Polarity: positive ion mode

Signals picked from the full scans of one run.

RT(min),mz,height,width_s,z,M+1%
0.70,526.901,1.1e2,4,-,-
0.71,109.999,8.0e2,3,-,-
0.71,223.987,5.3e2,4,-,-
0.71,182.961,5.2e2,4,-,-
0.71,213.914,4.6e2,5,-,-
0.71,640.881,4.4e2,4,-,-
0.71,671.835,4.1e2,4,-,-
0.71,200.973,3.7e2,3,-,-
0.71,641.877,3.5e2,3,-,-
0.71,638.882,3.5e2,4,-,-
0.71,111.009,3.4e2,5,-,-
0.71,670.838,3.4e2,4,-,-
0.71,639.883,3.3e2,4,-,-
0.71,382.930,2.6e2,3,-,-
0.71,642.873,2.6e2,4,-,-
0.71,224.991,2.1e2,3,-,-
0.71,700.792,2.0e2,4,-,-
0.71,184.961,2.0e2,4,-,-
0.71,225.987,2.0e2,4,-,-
0.71,643.862,2.0e2,4,-,-
0.71,702.790,1.8e2,3,-,-
0.71,114.989,1.8e2,4,-,-
0.71,231.925,1.7e2,4,1,23
0.71,444.833,1.7e2,4,1,36
0.71,183.964,1.6e2,4,-,-
0.71,701.793,1.6e2,4,-,-
0.71,383.928,1.5e2,4,-,-
0.71,201.975,1.3e2,4,-,-
0.71,151.037,1.2e2,5,-,-
0.71,644.854,1.1e2,4,-,-
0.71,215.916,1.1e2,4,-,-
0.71,527.881,1.1e2,3,-,-
0.71,555.858,1.0e2,3,-,-
0.71,410.922,9.5e1,4,-,-
0.71,613.869,9.2e1,3,-,-
0.71,270.947,9.0e1,4,-,-
0.72,254.941,4.2e2,4,-,-
0.72,669.836,4.0e2,5,-,-
0.72,140.961,3.8e2,4,-,-
0.72,112.005,3.6e2,5,-,-
0.72,672.830,2.7e2,4,1,66
0.72,384.927,1.8e2,4,-,-
0.72,112.968,1.6e2,4,-,-
0.72,299.903,1.5e2,4,-,-
0.72,255.942,1.3e2,3,-,-
0.72,244.871,1.1e2,4,-,-
0.73,413.881,2.6e2,3,-,-
0.73,268.948,1.8e2,4,-,-
0.73,415.878,1.5e2,3,-,-
0.73,128.021,1.4e2,5,-,-
0.73,202.971,1.4e2,4,-,-
0.74,441.878,9.8e1,2,-,-
0.76,320.865,1.2e3,2,-,-
0.76,351.819,5.5e2,2,-,-
0.76,322.865,5.3e2,2,-,-
0.78,274.874,3.3e2,3,-,-
0.78,442.794,2.2e2,3,-,-
0.78,190.915,1.3e2,3,-,-
0.78,444.788,9.7e1,3,-,-
0.79,716.613,3.5e2,2,-,-
0.79,464.728,3.2e2,2,-,-
0.79,296.805,3.1e2,2,-,-
0.79,634.649,2.6e2,2,-,-
0.79,718.609,2.6e2,3,-,-
0.79,800.566,1.8e2,3,-,-
0.79,700.636,1.7e2,2,-,-
0.79,291.852,1.6e2,3,-,-
0.79,808.536,1.4e2,3,-,-
0.79,290.845,3.3e3,4,-,-
0.79,206.881,1.9e3,2,-,-
0.79,122.923,1.2e3,4,-,-
0.79,292.846,1.1e3,3,-,-
0.79,542.729,6.7e2,3,-,-
0.79,208.885,5.9e2,3,-,-
0.79,458.768,5.4e2,3,-,-
0.79,632.652,3.9e2,3,-,-
0.79,544.728,3.4e2,3,-,-
0.79,460.768,2.7e2,5,-,-
0.79,548.688,2.6e2,2,-,-
0.79,124.923,2.3e2,3,-,-
0.79,870.551,1.2e2,3,-,-
0.82,112.896,7.0e2,2,-,-
0.82,204.871,3.3e2,2,-,-
0.83,185.034,3.8e2,4,-,-
0.83,222.029,1.9e2,2,-,-
0.83,296.067,1.8e2,2,-,-
0.83,340.804,1.5e2,2,-,-
0.83,171.018,1.3e2,2,-,-
0.84,219.027,1.9e2,7,-,-
0.84,174.895,1.8e2,5,-,-
0.84,184.074,1.4e2,2,-,-
0.84,105.111,9.3e1,3,-,-
0.85,186.018,2.5e2,2,-,-
0.85,305.134,1.1e2,5,-,-
0.85,148.057,5.5e2,6,-,-
0.85,130.047,5.2e2,4,-,-
0.85,258.112,2.2e2,4,-,-
0.85,102.054,1.6e2,3,-,-
0.86,215.019,2.2e2,3,-,-
0.86,104.070,1.8e2,3,-,-
0.87,147.076,3.6e2,3,-,-
0.89,456.118,2.2e2,3,-,-
0.90,138.052,4.9e2,2,-,-
0.90,293.061,9.8e2,2,-,-
0.91,116.068,3.9e2,3,-,-
0.92,490.179,4.5e2,4,-,-
0.92,705.183,4.1e2,3,1,37
0.92,489.190,3.4e2,4,-,-
0.93,543.127,1.3e3,3,1,23
0.93,348.066,1.1e3,2,-,-
0.93,325.111,6.4e2,4,-,-
0.93,276.118,6.1e2,3,-,-
0.93,335.062,5.4e2,2,-,-
0.93,343.123,3.6e2,3,-,-
0.93,127.038,2.8e2,3,-,-
0.93,505.176,2.2e2,3,-,-
0.93,145.050,2.1e2,3,-,-
0.93,277.108,1.9e2,2,-,-
0.93,503.206,1.7e2,3,1,25
0.93,123.055,1.7e2,2,-,-
0.93,161.092,1.5e2,3,-,-
0.93,1047.300,1.5e2,2,-,-
0.93,685.242,1.4e2,2,-,-
0.93,523.184,1.4e2,2,-,-
0.93,361.136,1.3e2,2,-,-
0.93,289.090,1.2e2,3,-,-
0.93,163.061,1.1e2,4,-,-
0.94,1407.431,1.8e2,3,1,73
0.94,707.210,1.7e2,4,-,-
0.94,476.163,1.1e2,4,-,-
0.94,332.134,1.1e2,3,-,-
0.94,1750.549,1.1e2,3,1,57
0.95,381.064,3.8e3,10,-,-
0.95,382.075,1.3e3,6,-,-
0.95,383.076,1.0e3,8,1,18
0.95,723.194,6.8e2,4,1,30
0.95,365.103,6.2e2,9,1,16
0.95,1065.311,2.8e2,3,1,48
0.95,484.114,1.0e2,3,-,-
0.96,460.202,3.4e2,3,1,21
0.96,738.153,1.1e2,4,1,56
0.96,118.086,2.5e2,4,-,-
0.97,277.032,2.5e2,8,-,-
0.97,859.119,1.6e2,7,1,33
0.97,585.107,9.6e1,3,-,-
0.98,242.989,4.6e2,3,-,-
0.98,623.061,1.3e2,3,-,-
0.99,517.005,2.0e2,8,-,-
0.99,280.947,1.1e2,3,-,-
1.23,276.119,1.4e2,4,-,-
1.33,484.115,2.5e2,3,-,-
1.33,118.085,1.8e2,3,-,-
1.34,348.065,1.1e3,3,1,19
1.34,364.066,9.9e1,3,-,-
1.34,261.058,9.4e1,3,-,-
1.43,133.031,9.1e1,6,-,-
1.45,150.059,1.4e2,7,-,-
1.50,242.991,2.3e2,4,1,13
1.50,169.012,2.2e2,4,1,9
1.50,227.015,1.5e2,3,-,-
1.52,393.983,1.7e2,3,1,21
1.52,129.018,1.6e2,4,-,-
1.52,437.975,1.4e2,4,-,-
1.52,438.982,1.3e2,4,-,-
1.53,139.003,1.5e2,5,-,-
1.54,337.088,1.5e2,6,2,25
1.56,337.090,1.6e2,6,2,22
1.81,123.043,3.4e2,10,1,9
1.82,322.082,4.5e2,3,1,19
1.82,643.170,4.3e2,3,1,31
1.82,514.129,1.3e2,3,-,-
1.83,130.050,1.1e2,3,-,-
1.84,332.133,3.0e2,3,1,20
1.86,229.156,1.2e2,6,-,-
1.89,182.078,5.5e2,5,1,14
1.89,613.158,4.8e2,3,1,29
1.89,307.078,4.2e2,4,2,32
1.89,165.053,4.0e2,11,1,11
1.89,136.075,2.3e2,5,1,9
1.89,484.119,1.6e2,3,1,25
1.89,355.076,9.2e1,3,-,-
1.89,101.022,1.7e2,5,1,9
1.89,308.083,1.0e2,4,-,-
1.89,346.056,9.1e1,3,-,-
1.96,348.071,3.8e2,3,1,16
1.96,132.100,3.5e2,4,-,-
1.99,136.061,4.6e2,3,1,10
1.99,269.108,4.6e2,3,1,16
2.05,132.098,5.4e2,4,-,-
2.05,152.057,1.5e2,4,-,-
2.11,346.114,1.7e2,5,1,16
2.17,229.155,1.6e2,6,-,-
2.27,335.133,1.2e2,3,-,-
2.43,305.121,1.3e2,3,-,-
2.55,120.075,7.0e2,2,-,-
2.55,167.090,1.9e2,3,-,-
2.55,121.084,1.3e2,4,-,-
2.59,137.061,9.2e1,3,-,-
2.60,434.158,1.1e2,5,-,-
2.64,384.114,2.4e2,3,-,-
